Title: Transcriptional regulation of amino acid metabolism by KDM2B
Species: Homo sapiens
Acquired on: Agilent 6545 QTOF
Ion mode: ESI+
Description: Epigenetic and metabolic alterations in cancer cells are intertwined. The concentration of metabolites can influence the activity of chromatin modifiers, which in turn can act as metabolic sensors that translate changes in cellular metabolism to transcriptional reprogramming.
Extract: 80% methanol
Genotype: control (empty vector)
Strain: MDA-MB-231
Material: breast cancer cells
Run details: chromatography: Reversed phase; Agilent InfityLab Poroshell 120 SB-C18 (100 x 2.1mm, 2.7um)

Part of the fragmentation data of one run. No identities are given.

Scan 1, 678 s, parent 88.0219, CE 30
56.0503: 5 | 60.0818: 2 | 69.0707: 6 | 70.0657: 100 | 71.0499: 2 | 72.9988: 9

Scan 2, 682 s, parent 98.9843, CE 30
55.0552: 1 | 56.0586: 1 | 71.0499: 1 | 80.9739: 1 | 83.0862: 1 | 98.9845: 100

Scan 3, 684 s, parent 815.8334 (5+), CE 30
416.2140: 97 | 478.2354: 57 | 710.1266: 64 | 788.1733: 92 | 808.4301: 92 | 812.6761: 100 | 812.9398: 71 | 813.1817: 72 | 830.4304: 89 | 862.4688: 69 | 865.9627: 89 | 866.4705: 63 | 906.4857: 59 | 955.1632: 72 | 955.4993: 96 | 955.8355: 83 | 970.0336: 59 | 988.5179: 76 | 1018.2056: 58 | 1050.5417: 67 | 1051.2202: 80 | 1154.6019: 64

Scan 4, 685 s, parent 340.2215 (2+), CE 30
57.0345: 5 | 58.0661: 4 | 59.0499: 7 | 69.0707: 3 | 71.0863: 3 | 72.0813: 5 | 81.0708: 4 | 85.0653: 3 | 89.0605: 3 | 98.0967: 12 | 99.0807: 6 | 113.0602: 12 | 116.0710: 18 | 124.1128: 4 | 125.0967: 8 | 142.1225: 6 | 158.1173: 100 | 159.1216: 9 | 176.1294: 10 | 193.1218: 4 | 221.1173: 3 | 239.1283: 3

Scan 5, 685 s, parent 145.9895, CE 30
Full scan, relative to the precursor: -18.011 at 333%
53.7948: 91 | 54.2835: 76 | 55.5242: 75 | 65.2379: 73 | 72.8511: 89 | 118.9683: 100

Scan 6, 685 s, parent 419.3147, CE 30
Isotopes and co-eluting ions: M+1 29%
57.0709: 42 | 69.9030: 4 | 71.0863: 100 | 72.0899: 3 | 74.0971: 1 | 85.1018: 61 | 86.1054: 2 | 97.0654: 3 | 101.0603: 1 | 109.0658: 1 | 113.0603: 2 | 115.0765: 1 | 123.0804: 1 | 131.9551: 1 | 149.0232: 88 | 150.0256: 2 | 167.0331: 4 | 242.7964: 1

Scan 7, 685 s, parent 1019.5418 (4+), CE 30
416.2133: 100 | 837.4423: 35 | 955.4991: 36 | 969.7757: 37 | 969.9888: 37 | 988.5193: 45 | 988.8422: 34 | 1013.5683: 33 | 1050.2294: 40 | 1050.5416: 34 | 1050.8970: 33 | 1082.9203: 34 | 1083.2605: 44 | 1083.5945: 42 | 1083.9011: 33 | 1116.2445: 41 | 1116.6195: 53 | 1154.2701: 39 | 1154.6295: 38 | 1154.9310: 53 | 1260.3290: 42 | 1260.6686: 48

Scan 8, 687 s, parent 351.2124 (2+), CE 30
58.0660: 5 | 70.2251: 20 | 72.0818: 13 | 84.0813: 4 | 87.0451: 8 | 88.0763: 9 | 98.0966: 28 | 100.0760: 5 | 113.0603: 15 | 114.0923: 5 | 116.0710: 53 | 158.1170: 81 | 159.1215: 7 | 239.0897: 10 | 322.9137: 6 | 334.2145: 15 | 335.2193: 5 | 351.2117: 27 | 423.2359: 11 | 544.3120: 100 | 545.3132: 27 | 572.3012: 7

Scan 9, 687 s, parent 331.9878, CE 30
55.0552: 3 | 57.0709: 6 | 58.0660: 100 | 59.0692: 4 | 75.0265: 4 | 77.0064: 5 | 84.0813: 3 | 85.1018: 2 | 93.0376: 5 | 95.0169: 5 | 98.9844: 22 | 103.0580: 2 | 117.0736: 11 | 119.0533: 2 | 131.0896: 5 | 133.0676: 2 | 135.0833: 5 | 140.1439: 74 | 141.1471: 6 | 149.0992: 3 | 169.0871: 2 | 299.2767: 3

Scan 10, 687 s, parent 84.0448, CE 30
53.0394: 1 | 55.0552: 29 | 56.0503: 21 | 56.9660: 1 | 71.9525: 2 | 84.0447: 100

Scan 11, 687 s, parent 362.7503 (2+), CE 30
59.0502: 9 | 69.0342: 11 | 79.3686: 7 | 85.0661: 8 | 98.0967: 19 | 98.7794: 7 | 99.0443: 14 | 107.0859: 9 | 113.0603: 23 | 115.0765: 8 | 116.1067: 25 | 123.0804: 10 | 125.0967: 11 | 136.0625: 19 | 158.1174: 100 | 167.1069: 8 | 183.1027: 7 | 202.1246: 12 | 267.1593: 7 | 304.2030: 8 | 333.3931: 10 | 387.6603: 9

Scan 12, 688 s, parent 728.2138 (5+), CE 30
295.1285: 74 | 297.1908: 28 | 330.1319: 18 | 358.1225: 100 | 359.1291: 17 | 471.2116: 31 | 739.4905: 17 | 761.3835: 26 | 761.9019: 27 | 779.9692: 23 | 780.1965: 29 | 780.4445: 34 | 792.7261: 18 | 802.9210: 17 | 804.5201: 18 | 805.5167: 24 | 811.9076: 30 | 812.4108: 62 | 854.1692: 22 | 869.4536: 22 | 903.1815: 19 | 931.5594: 18

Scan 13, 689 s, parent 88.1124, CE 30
56.0502: 4 | 60.0818: 2 | 68.0504: 2 | 69.0707: 4 | 70.0657: 100 | 71.0692: 2 | 72.0817: 2 | 72.9988: 10

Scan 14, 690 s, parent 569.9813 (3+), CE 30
120.0804: 20 | 175.1185: 46 | 183.1497: 17 | 186.0884: 24 | 243.1341: 15 | 324.1776: 18 | 342.2004: 31 | 437.2131: 23 | 460.7654: 13 | 465.7492: 13 | 550.2978: 22 | 647.3484: 100 | 648.3489: 25 | 705.4066: 21 | 705.9100: 16 | 760.4282: 12 | 763.4603: 11 | 789.4343: 11 | 797.9554: 26 | 798.4506: 20 | 801.4558: 14 | 1033.6011: 12

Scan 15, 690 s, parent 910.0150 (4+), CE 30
260.1079: 35 | 261.1615: 22 | 295.1267: 32 | 297.1956: 23 | 358.1232: 100 | 471.2115: 34 | 779.9485: 29 | 780.1964: 33 | 780.4445: 23 | 780.7134: 31 | 808.4736: 35 | 808.7136: 22 | 873.5041: 25 | 914.5375: 24 | 914.8787: 29 | 920.5477: 31 | 941.8646: 26 | 997.5703: 25 | 1003.2423: 26 | 1040.2512: 29 | 1046.0670: 23 | 1067.6378: 31

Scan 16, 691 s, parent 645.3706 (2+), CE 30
114.0553: 10 | 120.0811: 6 | 186.0878: 13 | 188.1025: 8 | 229.1542: 100 | 230.1576: 8 | 299.1337: 8 | 370.1705: 7 | 460.7645: 7 | 465.7521: 7 | 509.2892: 6 | 763.4601: 8 | 801.4353: 9 | 920.5280: 12 | 921.5250: 6 | 948.5168: 17 | 949.5099: 7 | 991.6029: 8 | 1033.5824: 40 | 1034.5913: 23 | 1061.5919: 20 | 1062.6045: 11

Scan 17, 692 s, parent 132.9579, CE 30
56.9431: 7 | 72.9379: 3 | 74.9533: 4 | 86.0970: 1 | 86.9535: 1 | 88.0224: 5 | 88.9689: 3 | 90.9481: 2 | 91.0552: 1 | 93.0708: 11 | 104.9636: 7 | 105.0706: 100 | 106.0737: 2 | 118.9424: 5

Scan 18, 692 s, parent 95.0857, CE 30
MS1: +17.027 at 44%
55.0552: 14 | 67.0553: 72 | 95.0861: 100

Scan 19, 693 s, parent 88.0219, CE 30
56.0502: 4 | 60.0818: 5 | 68.0504: 2 | 69.0708: 8 | 70.0657: 100 | 71.0499: 2 | 72.9987: 10

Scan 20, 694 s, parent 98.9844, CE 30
55.0552: 1 | 56.0586: 1 | 70.0657: 1 | 71.0499: 1 | 81.0707: 1 | 83.0862: 1 | 98.9845: 100

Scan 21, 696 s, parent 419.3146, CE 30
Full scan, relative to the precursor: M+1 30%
57.0710: 42 | 58.0739: 1 | 69.9019: 5 | 71.0863: 100 | 72.0893: 2 | 83.0496: 1 | 85.1018: 51 | 86.1054: 2 | 88.0763: 2 | 97.0654: 2 | 99.0443: 1 | 101.0603: 1 | 111.0810: 1 | 113.0603: 1 | 115.0765: 1 | 123.0804: 1 | 127.1479: 2 | 149.0232: 79 | 150.0273: 3 | 167.0331: 4 | 222.0025: 1 | 366.6624: 1

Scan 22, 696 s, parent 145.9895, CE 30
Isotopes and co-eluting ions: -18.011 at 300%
62.0897: 54 | 72.0777: 100 | 104.0968: 43 | 113.9641: 46

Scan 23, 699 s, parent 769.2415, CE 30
401.1715: 26 | 453.8095: 26 | 604.3912: 44 | 604.8848: 51 | 605.3789: 25 | 668.9014: 87 | 669.4111: 68 | 732.9543: 100 | 733.4618: 73 | 742.5899: 24 | 743.4159: 27

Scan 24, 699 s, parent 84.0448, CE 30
53.0394: 1 | 55.0552: 27 | 56.0503: 21 | 68.0249: 1 | 71.9525: 1 | 84.0447: 100

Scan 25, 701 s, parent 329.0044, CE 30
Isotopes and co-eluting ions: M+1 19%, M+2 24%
57.0709: 7 | 59.0322: 5 | 61.0112: 4 | 71.0863: 6 | 73.0473: 5 | 75.0271: 16 | 77.0423: 3 | 83.0862: 3 | 85.1018: 3 | 91.0580: 7 | 93.0367: 11 | 97.1017: 3 | 98.9845: 100 | 103.0580: 2 | 105.0737: 3 | 111.1177: 3 | 117.0738: 3 | 119.0878: 2 | 131.0882: 2 | 174.9929: 11 | 176.9904: 4 | 189.1664: 2

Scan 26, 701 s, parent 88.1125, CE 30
56.0502: 5 | 60.0818: 2 | 68.0504: 2 | 69.0707: 4 | 70.0657: 100 | 72.0452: 3 | 72.9989: 10

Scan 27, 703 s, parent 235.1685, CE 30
57.0708: 10 | 70.0301: 2 | 86.0973: 14 | 95.8801: 2 | 97.0645: 2 | 101.0593: 2 | 140.9993: 3 | 173.0812: 2 | 175.1117: 5 | 179.1064: 14 | 190.1234: 13 | 191.1410: 3 | 219.0471: 16 | 235.1694: 100

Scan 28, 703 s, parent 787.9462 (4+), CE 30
631.3740: 21 | 671.3843: 47 | 671.8785: 34 | 727.9161: 80 | 728.4183: 65 | 728.9218: 26 | 855.4969: 50 | 855.8220: 42 | 856.1643: 34 | 898.1752: 18 | 898.5144: 47 | 898.8461: 39 | 936.8671: 27 | 937.1922: 41 | 937.5107: 33 | 937.8371: 24 | 974.8683: 65 | 975.2088: 100 | 975.5203: 69 | 975.8641: 50 | 1012.5541: 21 | 1013.2318: 18

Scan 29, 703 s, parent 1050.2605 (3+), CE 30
631.3711: 23 | 671.3826: 19 | 671.8766: 20 | 727.9160: 85 | 728.4176: 67 | 728.9243: 17 | 898.1887: 32 | 898.5107: 31 | 898.8436: 31 | 899.1733: 18 | 936.8686: 19 | 937.1939: 17 | 1012.5651: 35 | 1012.8915: 41 | 1013.2252: 41 | 1013.5604: 32 | 1044.5925: 17 | 1044.9448: 15 | 1050.2511: 100 | 1260.1956: 21 | 1694.9232: 42 | 1695.9856: 27

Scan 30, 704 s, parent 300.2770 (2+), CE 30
57.0708: 3 | 58.0660: 100 | 59.0695: 3 | 69.8365: 2 | 84.0813: 2 | 123.1166: 2 | 140.1440: 62 | 141.1471: 5 | 207.6708: 2 | 263.7343: 20 | 264.2344: 9 | 291.7656: 2 | 300.2763: 28 | 321.2750: 7 | 347.2887: 3 | 348.2849: 7 | 374.3044: 3 | 460.4109: 61 | 461.4148: 16 | 462.4208: 1 | 486.4254: 22 | 487.4352: 7

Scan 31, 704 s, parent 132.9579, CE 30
55.9350: 1 | 56.9432: 6 | 72.9379: 2 | 74.9538: 3 | 86.9535: 2 | 88.0222: 6 | 88.9689: 4 | 90.9481: 2 | 91.0552: 2 | 93.0708: 10 | 104.9633: 7 | 105.0706: 100 | 106.0737: 3 | 118.9425: 3

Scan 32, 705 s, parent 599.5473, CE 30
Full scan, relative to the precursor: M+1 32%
58.0659: 11 | 88.0896: 1 | 140.1438: 29 | 141.1471: 1 | 202.8543: 1 | 327.1542: 1 | 348.2914: 2 | 460.4100: 15 | 461.4134: 3 | 486.4215: 5 | 487.4218: 10 | 549.3682: 1 | 599.5451: 100

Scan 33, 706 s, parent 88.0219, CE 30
56.0503: 5 | 60.0818: 3 | 69.0707: 6 | 70.0657: 100 | 72.9987: 10

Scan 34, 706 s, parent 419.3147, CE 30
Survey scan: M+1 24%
57.0709: 41 | 58.0660: 1 | 71.0863: 100 | 72.0893: 2 | 74.0971: 1 | 85.1018: 52 | 86.1054: 1 | 97.0654: 1 | 113.0603: 1 | 123.0817: 1 | 127.1479: 1 | 149.0231: 80 | 150.0273: 3 | 167.0352: 3

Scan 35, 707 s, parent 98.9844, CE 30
55.0552: 1 | 56.0502: 1 | 58.0295: 1 | 70.0657: 1 | 71.0499: 2 | 72.0452: 1 | 81.0700: 1 | 83.0862: 1 | 98.9845: 100

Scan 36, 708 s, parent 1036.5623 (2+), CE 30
228.1353: 51 | 230.1516: 70 | 246.0766: 24 | 263.1017: 28 | 280.1286: 42 | 299.1736: 42 | 325.1871: 77 | 343.1973: 32 | 382.2094: 25 | 396.2248: 100 | 414.2310: 98 | 415.2412: 26 | 501.2852: 22 | 513.2971: 61 | 602.3391: 22 | 616.3182: 25 | 682.3594: 21 | 715.3927: 40 | 739.3762: 25 | 784.4302: 21 | 852.4595: 41 | 965.5507: 22

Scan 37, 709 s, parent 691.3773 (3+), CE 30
166.0852: 55 | 169.1329: 28 | 175.0853: 34 | 200.0714: 62 | 221.0917: 69 | 228.1344: 55 | 230.1511: 60 | 246.0766: 97 | 263.1015: 94 | 280.1291: 94 | 325.1875: 34 | 396.2251: 68 | 414.2382: 100 | 513.3006: 71 | 554.2858: 27 | 593.3279: 33 | 593.8217: 42 | 677.3828: 32 | 715.3967: 47 | 739.3762: 26 | 828.4594: 36 | 852.4672: 31

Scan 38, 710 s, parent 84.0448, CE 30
55.0552: 29 | 56.0503: 23 | 56.9656: 2 | 67.0552: 1 | 71.9525: 1 | 84.0447: 100

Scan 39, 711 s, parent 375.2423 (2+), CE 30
57.0709: 4 | 58.0660: 9 | 71.0863: 3 | 72.0817: 6 | 74.0971: 2 | 83.0496: 100 | 84.0528: 4 | 87.0443: 2 | 88.0763: 4 | 97.0654: 7 | 98.0967: 6 | 99.0808: 3 | 113.0603: 6 | 115.0753: 6 | 116.1079: 19 | 127.0756: 7 | 140.1442: 7 | 153.0922: 3 | 158.1173: 76 | 159.1196: 4 | 169.0850: 2 | 176.1293: 3

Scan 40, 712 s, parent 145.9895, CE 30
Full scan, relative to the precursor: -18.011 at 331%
54.2569: 24 | 57.2858: 25 | 70.8340: 100 | 70.9932: 23 | 71.9074: 28

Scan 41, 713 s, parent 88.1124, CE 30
56.0506: 4 | 60.0816: 4 | 68.0504: 2 | 69.0707: 2 | 70.0662: 100 | 71.0499: 2 | 72.0452: 3 | 72.9988: 10

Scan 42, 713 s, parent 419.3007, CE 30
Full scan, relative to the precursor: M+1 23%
57.0709: 16 | 71.0863: 32 | 72.0899: 1 | 85.1018: 17 | 149.0231: 28 | 150.0273: 1 | 374.2428: 100 | 375.2475: 14

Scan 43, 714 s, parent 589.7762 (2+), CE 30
86.0970: 69 | 87.0558: 13 | 88.0402: 10 | 114.0549: 18 | 132.1015: 16 | 136.0759: 28 | 159.0908: 100 | 186.0878: 10 | 187.0867: 12 | 216.1143: 22 | 229.1178: 12 | 244.1078: 23 | 298.1407: 11 | 329.1623: 14 | 344.1488: 9 | 349.1506: 25 | 357.1561: 13 | 358.1474: 15 | 429.1861: 8 | 542.2329: 30 | 543.2403: 9 | 547.2250: 10

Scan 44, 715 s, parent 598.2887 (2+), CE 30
86.0974: 70 | 87.0551: 14 | 98.7338: 14 | 114.0553: 28 | 132.1019: 20 | 136.0760: 24 | 159.0910: 100 | 162.7165: 14 | 187.0862: 20 | 208.1172: 14 | 216.1145: 25 | 229.1182: 28 | 244.1078: 24 | 249.1624: 15 | 254.5219: 15 | 298.1359: 18 | 329.1614: 22 | 349.1498: 40 | 349.6640: 14 | 357.1557: 19 | 542.2330: 38 | 745.7866: 19

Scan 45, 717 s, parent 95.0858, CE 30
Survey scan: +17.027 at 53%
55.0552: 19 | 67.0553: 85 | 95.0864: 100

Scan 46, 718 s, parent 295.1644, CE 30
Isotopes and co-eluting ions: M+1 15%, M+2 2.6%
73.0403: 8 | 175.1119: 3 | 179.0703: 2 | 201.8659: 1 | 208.8824: 1 | 217.1211: 6 | 218.8675: 1 | 219.8752: 1 | 235.1318: 100 | 236.1368: 7 | 236.8788: 4 | 248.9015: 1 | 250.8948: 2 | 254.8884: 3 | 268.9031: 2

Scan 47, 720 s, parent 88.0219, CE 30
55.0552: 2 | 56.0502: 4 | 60.0818: 3 | 69.0707: 7 | 70.0657: 100 | 72.9987: 9

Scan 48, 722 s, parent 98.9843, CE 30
55.0552: 1 | 58.0295: 1 | 71.0499: 1 | 81.0707: 1 | 83.0862: 1 | 98.9845: 100

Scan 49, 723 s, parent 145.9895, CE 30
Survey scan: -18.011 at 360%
91.5658: 93 | 97.5032: 90 | 111.9365: 100

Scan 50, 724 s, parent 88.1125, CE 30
56.0502: 4 | 60.0818: 3 | 69.0707: 2 | 70.0657: 100 | 71.0499: 2 | 72.0817: 2 | 72.9988: 10

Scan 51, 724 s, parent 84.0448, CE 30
55.0552: 25 | 56.0503: 23 | 71.8900: 2 | 84.0447: 100

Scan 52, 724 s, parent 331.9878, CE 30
57.0709: 6 | 58.0660: 100 | 61.0112: 3 | 71.0863: 4 | 75.0271: 7 | 77.0064: 4 | 84.0813: 3 | 93.0367: 6 | 95.0169: 6 | 97.0654: 4 | 98.9846: 29 | 117.0740: 15 | 119.0533: 3 | 131.0882: 8 | 133.0676: 3 | 135.0833: 7 | 140.1440: 79 | 141.1471: 5 | 149.0992: 3 | 169.0850: 4 | 226.1798: 3 | 281.2666: 3

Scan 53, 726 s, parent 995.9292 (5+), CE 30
364.1514: 35 | 840.7852: 55 | 841.1091: 85 | 841.4562: 86 | 1031.8068: 42 | 1032.3098: 57 | 1093.0977: 64 | 1260.6687: 77 | 1261.1783: 81 | 1261.6882: 82 | 1262.3685: 37 | 1262.6664: 46 | 1271.3495: 63 | 1271.6936: 100 | 1272.0377: 81 | 1272.3821: 49 | 1317.6796: 54 | 1376.0774: 37 | 1457.4653: 47 | 1457.7820: 37 | 1465.8394: 55 | 1466.7980: 52

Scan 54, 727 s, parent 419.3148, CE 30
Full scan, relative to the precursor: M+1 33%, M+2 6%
57.0710: 43 | 71.0864: 100 | 72.0899: 4 | 83.0496: 3 | 85.1019: 57 | 97.0645: 2 | 111.0799: 1 | 113.0603: 2 | 116.0710: 1 | 123.0804: 2 | 127.1479: 2 | 149.0233: 88 | 150.0273: 3 | 157.0871: 1 | 158.1173: 2 | 167.0331: 4 | 181.0497: 1 | 374.2428: 4 | 393.1177: 1 | 408.2134: 1

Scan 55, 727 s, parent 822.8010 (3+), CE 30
185.1643: 30 | 213.1589: 22 | 217.1547: 32 | 243.0983: 100 | 342.1640: 63 | 703.7269: 26 | 704.0618: 40 | 704.4026: 50 | 841.9659: 25 | 842.4759: 22 | 884.5031: 29 | 898.4888: 19 | 920.0182: 24 | 920.4949: 22 | 1012.5594: 27 | 1013.0485: 27 | 1013.5686: 19 | 1055.5980: 28 | 1056.0862: 20 | 1069.0968: 52 | 1069.5876: 47 | 1070.0906: 26

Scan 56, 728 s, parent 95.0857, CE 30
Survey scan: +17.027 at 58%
53.0394: 15 | 55.0552: 16 | 64.9580: 8 | 67.0551: 62 | 95.0862: 100

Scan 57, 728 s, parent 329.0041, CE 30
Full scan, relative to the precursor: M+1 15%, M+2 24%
57.0709: 9 | 58.0660: 2 | 59.0322: 5 | 61.0112: 5 | 71.0863: 5 | 73.0473: 5 | 75.0270: 17 | 77.0423: 3 | 83.0862: 2 | 85.0475: 2 | 91.0577: 6 | 93.0375: 13 | 97.1017: 3 | 98.9845: 100 | 103.0580: 3 | 105.0737: 3 | 107.0534: 3 | 111.1177: 2 | 117.0738: 5 | 131.0882: 3 | 174.9929: 9 | 176.9904: 4

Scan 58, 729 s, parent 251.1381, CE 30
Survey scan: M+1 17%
57.0709: 3 | 59.0502: 2 | 69.0707: 3 | 97.1017: 3 | 98.9844: 13 | 109.1014: 2 | 111.0810: 2 | 121.1011: 2 | 123.0817: 4 | 132.1120: 1 | 137.0965: 2 | 141.0009: 2 | 163.1127: 100 | 164.1154: 4 | 175.1117: 2 | 191.1811: 2 | 203.1534: 1 | 205.1229: 1 | 219.0483: 6 | 229.1183: 1 | 233.1541: 2

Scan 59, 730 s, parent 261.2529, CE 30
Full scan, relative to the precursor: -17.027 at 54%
52.0219: 29 | 57.0709: 47 | 73.0402: 36 | 83.0862: 66 | 95.0863: 57 | 97.0654: 37 | 107.0859: 35 | 120.8386: 28 | 121.1024: 40 | 131.0853: 32 | 147.1178: 37 | 161.1336: 48 | 163.1485: 100 | 179.1176: 59 | 181.1584: 97 | 198.1849: 70 | 199.1676: 41 | 207.1383: 32 | 216.1959: 47 | 218.1537: 28 | 242.1911: 66 | 243.1593: 45

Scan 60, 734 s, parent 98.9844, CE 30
55.0552: 1 | 70.0657: 1 | 71.0499: 1 | 78.9677: 1 | 81.0707: 1 | 83.0862: 1 | 98.9845: 100

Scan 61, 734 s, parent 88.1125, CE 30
56.0502: 5 | 60.0817: 3 | 68.0504: 2 | 69.0707: 2 | 70.0657: 100 | 71.0692: 2 | 72.0452: 3 | 72.9987: 10

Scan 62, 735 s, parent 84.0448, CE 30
55.0552: 27 | 56.0503: 25 | 56.9660: 1 | 71.9525: 2 | 84.0455: 100

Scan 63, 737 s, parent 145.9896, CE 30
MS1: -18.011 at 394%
64.9619: 100 | 105.3552: 100
